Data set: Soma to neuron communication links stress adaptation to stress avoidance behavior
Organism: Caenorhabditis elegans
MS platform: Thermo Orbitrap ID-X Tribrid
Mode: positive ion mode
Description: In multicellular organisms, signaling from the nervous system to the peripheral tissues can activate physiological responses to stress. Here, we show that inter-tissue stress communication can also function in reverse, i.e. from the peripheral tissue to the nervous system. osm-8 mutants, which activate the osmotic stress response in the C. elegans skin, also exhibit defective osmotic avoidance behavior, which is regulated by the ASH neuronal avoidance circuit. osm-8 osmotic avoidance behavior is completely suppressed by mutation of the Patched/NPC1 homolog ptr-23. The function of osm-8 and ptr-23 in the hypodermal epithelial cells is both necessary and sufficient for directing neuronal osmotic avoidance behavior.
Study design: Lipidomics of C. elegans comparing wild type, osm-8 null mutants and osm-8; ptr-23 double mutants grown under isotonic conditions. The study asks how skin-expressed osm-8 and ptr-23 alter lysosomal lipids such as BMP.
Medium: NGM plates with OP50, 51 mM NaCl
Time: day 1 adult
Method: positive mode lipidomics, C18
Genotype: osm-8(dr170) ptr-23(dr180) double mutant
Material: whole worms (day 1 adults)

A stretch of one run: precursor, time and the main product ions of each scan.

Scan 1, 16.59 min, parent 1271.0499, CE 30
large, over 15%: 191.176	241.006	248.037	457.899	826.590

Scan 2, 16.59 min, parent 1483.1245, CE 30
large, over 15%: 164.008	307.300	589.559	611.531	709.514	710.521	752.556	753.559
small, up to 15%: 441.236	445.269

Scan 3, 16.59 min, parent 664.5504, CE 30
large, over 15%: 440.208	495.264	496.270	552.331	608.396
small, up to 15%: 116.034	379.284	439.200	551.327	554.613

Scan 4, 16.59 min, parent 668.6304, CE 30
large, over 15%: 90.547	206.858	318.498	463.003

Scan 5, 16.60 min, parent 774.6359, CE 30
large, over 15%: 184.073
small, up to 15%: 86.096	185.077

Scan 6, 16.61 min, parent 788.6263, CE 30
large, over 15%: 184.073
small, up to 15%: 86.096	125.000	185.076	339.290	619.562

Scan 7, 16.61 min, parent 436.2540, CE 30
large, over 15%: 149.023	167.034
small, up to 15%: 71.085	143.844	164.013	165.167

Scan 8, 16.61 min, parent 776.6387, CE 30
large, over 15%: 184.073
small, up to 15%: 86.096	185.077

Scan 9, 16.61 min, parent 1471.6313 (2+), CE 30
large, over 15%: 251.498	289.830	307.299	339.290	392.290	589.555	709.518	710.514	752.553	753.559

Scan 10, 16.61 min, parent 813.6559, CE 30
large, over 15%: 184.074	363.391
small, up to 15%: 90.613	143.786	201.313	257.804

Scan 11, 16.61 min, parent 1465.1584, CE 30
large, over 15%: 184.073	339.290	340.294	341.295	342.296	593.544

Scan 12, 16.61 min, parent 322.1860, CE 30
large, over 15%: 59.679	59.833	80.455	84.084	87.613	133.738	224.499	308.204

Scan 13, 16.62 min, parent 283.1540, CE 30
large, over 15%: 82.063	101.009	103.875	109.128	118.003	147.024	151.136	180.890	201.972	217.873

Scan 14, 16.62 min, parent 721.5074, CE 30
large, over 15%: 225.279	253.759	347.751	440.684

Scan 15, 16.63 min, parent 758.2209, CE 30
large, over 15%: 149.045	221.085	225.043	239.095	281.051	299.061	341.018	355.070	359.028	415.037

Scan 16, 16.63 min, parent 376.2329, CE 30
large, over 15%: 114.879	196.022	200.193	306.261

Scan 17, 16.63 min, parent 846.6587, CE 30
large, over 15%: 184.074	591.571
small, up to 15%: 141.163	209.874	412.067	530.109

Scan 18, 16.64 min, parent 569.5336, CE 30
large, over 15%: 65.953	89.060	133.086	256.744

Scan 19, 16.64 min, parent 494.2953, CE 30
large, over 15%: 107.127	170.088

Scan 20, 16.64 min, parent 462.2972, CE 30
large, over 15%: 88.112	90.039	159.804	399.307

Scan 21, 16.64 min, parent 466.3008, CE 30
large, over 15%: 52.050	59.060	69.070	83.085	88.112	97.101	111.116	135.005	238.030

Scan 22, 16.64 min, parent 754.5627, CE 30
large, over 15%: 120.966	164.008	184.074	363.850	442.237	613.546	621.508	710.518	711.517	754.564

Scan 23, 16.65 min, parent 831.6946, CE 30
large, over 15%: 102.127	184.073	339.289
small, up to 15%: 230.823	535.438	749.045

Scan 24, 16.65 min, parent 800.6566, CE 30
large, over 15%: 184.073
small, up to 15%: 86.096	125.001	184.052	185.077	250.253	659.588	730.346

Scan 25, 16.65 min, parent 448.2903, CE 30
large, over 15%: 59.060	88.112	154.979	270.033

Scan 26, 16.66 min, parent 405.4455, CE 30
large, over 15%: 59.060	83.085	88.112	97.101	110.036	121.010	193.122	400.720

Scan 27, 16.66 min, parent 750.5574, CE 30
large, over 15%: 88.112
small, up to 15%: 102.032	120.155	306.664	610.367	626.579

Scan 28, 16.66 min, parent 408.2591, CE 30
large, over 15%: 56.940	72.339	79.540	90.568	97.688	99.043	101.228	204.342

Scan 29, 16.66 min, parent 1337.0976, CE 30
large, over 15%: 146.515	222.748	486.998	862.171

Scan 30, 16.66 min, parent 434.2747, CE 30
large, over 15%: 59.060	74.096	88.112	245.908	357.922

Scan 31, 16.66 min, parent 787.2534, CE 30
large, over 15%: 184.073
small, up to 15%: 86.096

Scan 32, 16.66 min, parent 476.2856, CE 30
large, over 15%: 59.060	88.112	104.398	322.180	355.575

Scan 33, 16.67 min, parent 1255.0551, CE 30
large, over 15%: 175.164	176.053	258.955	449.978

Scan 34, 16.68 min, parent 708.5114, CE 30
large, over 15%: 495.265	551.328	607.391	663.453
small, up to 15%: 163.086	181.957	326.174	439.205	445.378	496.273

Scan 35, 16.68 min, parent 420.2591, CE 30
large, over 15%: 55.158	74.097	94.372	175.336	188.287	291.609

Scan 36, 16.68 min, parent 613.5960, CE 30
large, over 15%: 88.112	89.059	133.086	228.848

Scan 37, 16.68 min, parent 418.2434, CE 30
large, over 15%: 53.062	59.060	74.096	76.971	88.112	235.164

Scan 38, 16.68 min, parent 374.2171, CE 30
large, over 15%: 59.060	74.096	88.112	364.960

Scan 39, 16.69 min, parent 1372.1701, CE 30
large, over 15%: 339.290	392.296	554.214	882.254	922.378	1322.284

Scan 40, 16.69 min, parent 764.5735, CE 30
large, over 15%: 102.127
small, up to 15%: 184.075	374.294	383.049

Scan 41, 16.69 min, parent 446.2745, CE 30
large, over 15%: 88.112	267.300	383.155	400.739

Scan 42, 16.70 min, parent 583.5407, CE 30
large, over 15%: 89.060	103.928	133.086	258.194	383.266

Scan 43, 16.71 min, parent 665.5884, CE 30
large, over 15%: 665.588
small, up to 15%: 73.954	102.128	210.760	327.670	496.268	497.268	553.338

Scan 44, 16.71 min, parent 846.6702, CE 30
large, over 15%: 184.074	591.571
small, up to 15%: 147.077	154.880	158.128	185.077	481.764

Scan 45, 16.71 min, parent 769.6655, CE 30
large, over 15%: 184.073	441.467	629.582

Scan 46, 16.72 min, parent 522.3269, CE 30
large, over 15%: 61.949	88.112	102.127	103.013	298.876

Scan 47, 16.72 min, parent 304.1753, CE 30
large, over 15%: 57.138	110.073	127.557	130.905

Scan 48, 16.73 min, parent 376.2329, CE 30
large, over 15%: 51.272	79.278	88.112	116.239	190.485

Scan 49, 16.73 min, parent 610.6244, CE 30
large, over 15%: 282.278	283.282	300.308	310.314	311.313	327.338	328.339	382.176	419.889	566.572

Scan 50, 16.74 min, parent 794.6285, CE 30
large, over 15%: 126.065	132.139	184.074	354.182	794.620

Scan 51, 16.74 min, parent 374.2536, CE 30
large, over 15%: 59.060	74.097	83.992	88.112	115.048	165.060

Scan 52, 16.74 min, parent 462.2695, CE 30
large, over 15%: 59.061	88.112	102.127	325.685	428.669

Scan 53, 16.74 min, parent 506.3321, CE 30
large, over 15%: 59.060	74.096	88.112	118.887	193.185	212.181

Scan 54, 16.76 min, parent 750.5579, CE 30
large, over 15%: 88.112
small, up to 15%: 109.300	115.958	200.278	286.595	361.389

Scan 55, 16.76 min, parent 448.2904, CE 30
large, over 15%: 58.020	59.060	88.112	225.845

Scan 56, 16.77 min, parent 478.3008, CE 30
large, over 15%: 88.112
small, up to 15%: 76.811	132.243	152.781	195.123	207.261

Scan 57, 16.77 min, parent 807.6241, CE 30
large, over 15%: 118.107	184.074	437.045	493.659

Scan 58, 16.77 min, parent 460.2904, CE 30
large, over 15%: 88.112	119.086	159.065	211.165	293.074	383.314	397.837

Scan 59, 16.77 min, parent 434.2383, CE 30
large, over 15%: 59.060	88.112	194.803	283.303

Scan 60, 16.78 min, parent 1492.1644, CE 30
large, over 15%: 591.571	619.565
small, up to 15%: 184.074	308.296	592.575	619.433	619.697	620.567
